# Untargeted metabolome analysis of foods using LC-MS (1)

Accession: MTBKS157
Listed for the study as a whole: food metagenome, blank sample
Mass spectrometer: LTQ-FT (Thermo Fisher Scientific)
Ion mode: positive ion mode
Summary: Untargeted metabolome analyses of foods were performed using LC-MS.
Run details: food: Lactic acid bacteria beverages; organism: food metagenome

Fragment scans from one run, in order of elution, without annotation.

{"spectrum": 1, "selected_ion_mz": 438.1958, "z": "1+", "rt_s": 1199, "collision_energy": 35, "mz": [132.071, 306.945, 144.909, 415.932, 391.946, 402.125, 163.002, 420.332, 127.004, 347.978], "y": [999, 708, 354, 159, 107, 97, 90, 87, 81, 79]}

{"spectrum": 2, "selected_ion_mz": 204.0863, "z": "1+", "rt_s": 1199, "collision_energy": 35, "mz": [167.975, 113.949, 143.938, 186.008, 125.931, 137.910, 155.929, 144.917, 95.936, 126.963], "y": [999, 613, 569, 517, 477, 247, 220, 174, 143, 89]}

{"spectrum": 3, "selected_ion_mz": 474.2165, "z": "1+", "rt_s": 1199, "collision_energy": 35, "mz": [327.090, 462.302, 415.294, 421.895, 460.802, 295.879, 164.931, 386.137, 409.701, 345.099], "y": [999, 973, 793, 757, 735, 677, 670, 632, 510, 490]}

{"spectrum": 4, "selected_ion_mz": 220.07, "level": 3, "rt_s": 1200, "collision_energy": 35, "mz": [202.008, 184.021, 130.020, 173.873], "y": [999, 302, 212, 98]}

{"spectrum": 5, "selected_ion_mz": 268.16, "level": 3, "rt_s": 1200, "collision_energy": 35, "mz": [212.122, 252.121, 184.052], "y": [999, 79, 21]}

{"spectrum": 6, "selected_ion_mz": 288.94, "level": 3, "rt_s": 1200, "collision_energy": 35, "mz": [271.081, 193.040, 174.884, 144.998, 127.013, 147.799, 253.119, 164.920, 204.808, 223.352], "y": [999, 912, 712, 668, 570, 546, 501, 492, 477, 465]}

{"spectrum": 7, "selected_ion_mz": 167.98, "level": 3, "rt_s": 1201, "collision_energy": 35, "mz": [125.955, 110.044, 150.072, 126.971, 137.895, 109.314, 98.066, 121.751, 98.945, 82.990], "y": [999, 674, 476, 292, 244, 158, 96, 86, 41, 35]}

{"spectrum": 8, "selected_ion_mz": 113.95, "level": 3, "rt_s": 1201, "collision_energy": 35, "mz": [95.894], "y": [999]}

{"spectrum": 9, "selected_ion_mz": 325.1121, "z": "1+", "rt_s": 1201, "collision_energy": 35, "mz": [268.214, 289.041, 269.258, 306.960, 271.087, 162.807, 229.002, 144.996, 253.011, 259.191], "y": [999, 510, 282, 237, 116, 87, 61, 60, 58, 46]}

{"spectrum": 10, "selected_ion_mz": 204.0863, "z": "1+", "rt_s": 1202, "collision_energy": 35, "mz": [168.009, 113.882, 186.003, 143.990, 125.890, 138.019, 155.951, 95.956, 144.989, 126.921], "y": [999, 644, 636, 474, 438, 226, 212, 174, 141, 73]}

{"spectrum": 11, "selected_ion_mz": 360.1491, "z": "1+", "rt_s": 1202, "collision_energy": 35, "mz": [324.923, 342.928, 342.307, 324.135, 306.690, 300.299, 307.306, 131.935, 344.809, 198.095], "y": [999, 541, 324, 138, 74, 49, 41, 33, 31, 30]}

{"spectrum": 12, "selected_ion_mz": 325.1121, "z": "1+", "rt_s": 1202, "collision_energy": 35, "mz": [269.275, 290.151, 308.115, 268.254, 270.126, 195.156, 272.016, 212.965, 241.872, 163.845], "y": [999, 790, 448, 347, 198, 190, 178, 120, 98, 94]}

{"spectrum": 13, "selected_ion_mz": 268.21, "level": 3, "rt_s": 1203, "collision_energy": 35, "mz": [212.062, 252.142], "y": [999, 68]}

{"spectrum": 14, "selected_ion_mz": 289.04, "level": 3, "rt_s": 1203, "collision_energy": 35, "mz": [271.145, 243.142, 225.042, 252.953, 222.731, 172.744, 261.207, 127.226, 78.964, 162.521], "y": [999, 290, 252, 121, 103, 89, 76, 73, 56, 54]}

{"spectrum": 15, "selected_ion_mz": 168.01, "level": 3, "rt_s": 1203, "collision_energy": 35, "mz": [109.941, 125.946, 138.013, 127.137, 149.956, 139.894, 125.344, 98.021, 107.653, 123.943], "y": [999, 741, 250, 231, 179, 134, 79, 50, 33, 32]}

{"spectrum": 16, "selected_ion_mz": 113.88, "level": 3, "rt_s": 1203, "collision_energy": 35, "mz": [95.961], "y": [999]}

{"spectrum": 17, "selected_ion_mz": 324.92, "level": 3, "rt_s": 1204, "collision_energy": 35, "mz": [288.876], "y": [999]}

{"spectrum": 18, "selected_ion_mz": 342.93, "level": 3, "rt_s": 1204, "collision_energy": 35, "mz": [324.148, 254.013, 228.054, 297.214, 274.063], "y": [999, 938, 728, 574, 269]}

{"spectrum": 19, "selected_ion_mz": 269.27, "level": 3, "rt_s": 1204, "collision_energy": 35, "mz": [213.136, 212.242, 214.027, 167.142, 252.954], "y": [999, 205, 56, 27, 22]}

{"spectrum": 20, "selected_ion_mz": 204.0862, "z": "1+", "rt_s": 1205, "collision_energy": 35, "mz": [168.003, 185.996, 113.928, 143.927, 125.943, 155.951, 137.989, 145.007, 95.945, 149.941], "y": [999, 558, 503, 458, 372, 223, 182, 109, 107, 94]}

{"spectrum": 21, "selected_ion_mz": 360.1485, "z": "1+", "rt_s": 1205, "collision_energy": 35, "mz": [325.016, 342.843, 324.273, 342.185, 288.969, 306.901, 276.810, 180.028, 144.882, 131.919], "y": [999, 979, 320, 277, 183, 80, 61, 54, 39, 32]}

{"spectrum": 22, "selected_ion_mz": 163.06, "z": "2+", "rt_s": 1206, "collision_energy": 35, "mz": [144.814, 116.921, 134.928, 127.003, 114.909, 96.934, 102.829, 84.875], "y": [999, 686, 193, 101, 100, 61, 60, 36]}

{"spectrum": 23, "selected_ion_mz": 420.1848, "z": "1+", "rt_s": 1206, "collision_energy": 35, "mz": [127.007, 402.379, 131.900, 270.953, 400.845, 201.103, 306.206, 287.000, 404.827, 285.030], "y": [999, 399, 259, 89, 81, 73, 60, 57, 54, 53]}

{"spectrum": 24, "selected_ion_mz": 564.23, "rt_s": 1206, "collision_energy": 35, "mz": [271.069, 432.850, 554.472, 456.353, 366.096, 433.464, 206.154, 311.774, 522.269, 265.110], "y": [999, 398, 308, 260, 102, 98, 79, 74, 53, 49]}

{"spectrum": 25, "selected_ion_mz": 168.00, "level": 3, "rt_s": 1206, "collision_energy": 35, "mz": [126.018, 109.970, 149.943, 137.976, 127.012, 97.975, 121.914, 124.004, 109.332, 108.017], "y": [999, 852, 768, 327, 209, 137, 120, 93, 91, 41]}

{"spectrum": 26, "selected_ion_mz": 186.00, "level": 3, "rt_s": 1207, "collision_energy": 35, "mz": [168.039, 126.012, 156.096, 143.935, 149.742, 108.940, 126.975], "y": [999, 392, 316, 103, 34, 30, 27]}

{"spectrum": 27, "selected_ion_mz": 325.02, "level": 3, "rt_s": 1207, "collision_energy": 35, "mz": [162.961, 288.912, 144.967], "y": [999, 474, 165]}

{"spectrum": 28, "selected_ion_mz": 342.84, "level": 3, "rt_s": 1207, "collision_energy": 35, "mz": [324.156, 295.987, 133.427, 232.315, 214.233, 325.094], "y": [999, 579, 388, 226, 190, 132]}

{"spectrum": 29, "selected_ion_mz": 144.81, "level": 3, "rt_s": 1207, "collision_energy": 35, "mz": [126.986, 84.942, 98.969, 115.059, 86.758, 108.791, 103.003, 71.064, 100.842, 82.945], "y": [999, 316, 316, 132, 94, 55, 50, 42, 24, 22]}

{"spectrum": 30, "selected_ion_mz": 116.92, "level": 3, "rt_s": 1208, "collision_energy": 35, "mz": [98.931, 68.876, 70.801, 58.762], "y": [999, 667, 238, 132]}

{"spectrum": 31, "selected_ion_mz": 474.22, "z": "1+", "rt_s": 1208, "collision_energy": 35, "mz": [324.800, 342.911, 162.848, 293.963, 312.021, 456.270, 288.971, 306.764, 311.373, 258.935], "y": [999, 567, 370, 351, 332, 264, 100, 94, 84, 54]}

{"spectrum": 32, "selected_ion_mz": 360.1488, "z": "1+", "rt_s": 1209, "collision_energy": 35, "mz": [324.921, 342.847, 324.316, 342.191, 288.731, 179.980, 197.931, 258.877, 276.983, 162.813], "y": [999, 780, 374, 316, 82, 58, 58, 43, 35, 33]}

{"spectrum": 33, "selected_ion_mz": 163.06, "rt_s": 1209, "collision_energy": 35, "mz": [144.893, 116.955, 134.839, 126.961, 96.865, 84.932], "y": [999, 812, 240, 159, 49, 35]}

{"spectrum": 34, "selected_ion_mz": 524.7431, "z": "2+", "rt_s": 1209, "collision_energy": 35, "mz": [476.027, 467.269, 467.925], "y": [999, 22, 21]}

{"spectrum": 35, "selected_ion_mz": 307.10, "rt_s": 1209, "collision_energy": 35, "mz": [289.115, 271.044, 144.935, 261.204, 241.120, 247.046, 243.168, 199.112, 279.030, 126.982], "y": [999, 174, 154, 137, 110, 83, 67, 63, 56, 47]}

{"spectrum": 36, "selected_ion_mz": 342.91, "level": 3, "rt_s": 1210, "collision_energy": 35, "mz": [325.091, 306.988], "y": [999, 345]}

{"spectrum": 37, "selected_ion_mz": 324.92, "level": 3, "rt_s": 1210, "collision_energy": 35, "mz": [83.635, 145.121], "y": [999, 503]}

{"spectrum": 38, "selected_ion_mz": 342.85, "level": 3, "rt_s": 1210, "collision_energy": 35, "mz": [98.365, 214.342, 324.311], "y": [999, 589, 300]}

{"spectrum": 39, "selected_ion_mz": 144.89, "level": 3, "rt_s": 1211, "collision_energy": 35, "mz": [126.969, 98.851, 84.846, 116.901, 108.799, 114.997, 81.157, 70.995, 54.786], "y": [999, 477, 415, 88, 78, 56, 52, 48, 33]}

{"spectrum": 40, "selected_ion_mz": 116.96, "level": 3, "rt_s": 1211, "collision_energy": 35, "mz": [98.816, 68.972, 70.713, 72.884, 54.940, 56.823], "y": [999, 194, 87, 71, 30, 30]}

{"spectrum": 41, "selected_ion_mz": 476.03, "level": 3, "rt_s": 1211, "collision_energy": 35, "mz": [467.201, 458.167, 388.882, 397.665, 467.952, 346.568, 402.764, 458.965, 298.253, 453.932], "y": [999, 221, 210, 191, 163, 143, 138, 137, 106, 86]}

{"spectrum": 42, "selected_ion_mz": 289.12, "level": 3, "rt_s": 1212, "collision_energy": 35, "mz": [271.164, 199.118, 243.200, 253.089, 241.422, 223.042, 205.173], "y": [999, 583, 488, 380, 300, 281, 210]}

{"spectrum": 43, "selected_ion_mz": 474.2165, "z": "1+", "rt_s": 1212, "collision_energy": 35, "mz": [325.104, 342.904, 311.835, 162.837, 294.004, 456.279, 455.321, 288.976, 306.790, 438.060], "y": [999, 596, 566, 416, 399, 204, 186, 166, 119, 76]}

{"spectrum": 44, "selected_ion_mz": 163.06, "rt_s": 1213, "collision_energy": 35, "mz": [144.955, 116.997, 134.929, 126.853, 115.009, 96.970, 84.892, 98.912], "y": [999, 830, 297, 133, 97, 70, 48, 22]}

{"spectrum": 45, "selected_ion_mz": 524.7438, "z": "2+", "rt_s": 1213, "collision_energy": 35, "mz": [476.020, 467.316], "y": [999, 20]}

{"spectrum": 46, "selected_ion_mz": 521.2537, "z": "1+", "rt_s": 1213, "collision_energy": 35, "mz": [503.262, 321.119, 398.302, 416.195, 303.165, 216.060, 504.356, 200.983, 304.010, 234.200], "y": [999, 330, 298, 263, 154, 139, 113, 109, 59, 47]}

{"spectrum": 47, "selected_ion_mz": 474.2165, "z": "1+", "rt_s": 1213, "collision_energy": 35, "mz": [326.016, 325.032, 402.731, 456.655, 294.001, 312.770, 290.081, 344.172, 396.832, 414.922], "y": [999, 579, 578, 478, 382, 370, 337, 336, 334, 334]}

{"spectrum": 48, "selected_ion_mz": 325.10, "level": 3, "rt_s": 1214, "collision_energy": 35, "mz": [162.874, 288.995], "y": [999, 89]}

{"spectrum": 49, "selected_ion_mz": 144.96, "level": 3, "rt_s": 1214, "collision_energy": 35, "mz": [126.959, 84.881, 109.022, 99.041, 100.881, 72.966, 70.878, 86.954, 96.653, 83.097], "y": [999, 291, 94, 70, 58, 57, 43, 35, 33, 32]}

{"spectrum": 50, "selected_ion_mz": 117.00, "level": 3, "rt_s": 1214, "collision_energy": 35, "mz": [98.952, 68.906, 73.069, 69.999, 58.999], "y": [999, 120, 108, 48, 31]}

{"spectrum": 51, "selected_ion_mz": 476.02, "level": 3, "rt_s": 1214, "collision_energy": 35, "mz": [467.375, 346.573, 397.381, 458.312, 393.373, 268.191, 468.084, 403.188, 459.455, 298.436], "y": [999, 556, 324, 311, 194, 194, 135, 125, 119, 113]}

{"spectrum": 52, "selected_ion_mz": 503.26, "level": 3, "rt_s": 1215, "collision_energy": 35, "mz": [303.109, 286.203, 485.259, 467.952, 486.366, 197.996, 216.120, 198.912, 398.375, 422.266], "y": [999, 522, 475, 169, 155, 143, 139, 110, 83, 73]}

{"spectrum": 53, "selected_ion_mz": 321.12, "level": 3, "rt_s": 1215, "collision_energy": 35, "mz": [216.122, 303.305, 304.210, 198.646, 234.313], "y": [999, 855, 156, 75, 67]}

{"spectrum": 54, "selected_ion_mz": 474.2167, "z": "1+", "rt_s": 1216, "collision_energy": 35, "mz": [325.079, 342.864, 162.831, 312.089, 293.922, 288.822, 456.444, 271.037, 306.830, 388.901], "y": [999, 597, 443, 414, 371, 210, 157, 86, 85, 52]}

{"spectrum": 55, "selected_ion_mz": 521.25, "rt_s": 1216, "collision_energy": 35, "mz": [503.312, 398.300, 321.119, 416.263, 303.256, 200.996, 504.448, 234.263, 288.155, 486.144], "y": [999, 326, 222, 171, 137, 74, 60, 50, 48, 47]}

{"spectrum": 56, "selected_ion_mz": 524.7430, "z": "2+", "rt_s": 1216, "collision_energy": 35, "mz": [476.006, 467.283], "y": [999, 33]}

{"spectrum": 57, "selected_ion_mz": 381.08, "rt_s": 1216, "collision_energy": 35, "mz": [363.260, 248.996, 201.027, 195.194, 365.354, 291.194, 173.129, 184.204, 272.102, 362.201], "y": [999, 644, 280, 235, 203, 193, 181, 137, 131, 122]}

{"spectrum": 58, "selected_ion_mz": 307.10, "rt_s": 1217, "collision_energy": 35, "mz": [289.052, 260.963, 145.044, 271.142, 223.055, 126.920, 241.199, 162.976, 229.067, 247.145], "y": [999, 274, 216, 203, 97, 66, 62, 55, 52, 51]}

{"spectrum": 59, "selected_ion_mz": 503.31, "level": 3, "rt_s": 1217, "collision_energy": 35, "mz": [303.119, 485.309, 286.100, 486.247, 468.246, 216.149, 398.266, 450.273, 198.084, 268.151], "y": [999, 472, 413, 383, 288, 179, 167, 111, 107, 90]}

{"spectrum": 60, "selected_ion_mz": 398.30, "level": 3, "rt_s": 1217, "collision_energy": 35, "mz": [200.971, 313.391, 339.189, 114.454, 381.439, 198.474, 181.283, 112.911, 244.523], "y": [999, 519, 511, 412, 391, 296, 283, 114, 108]}
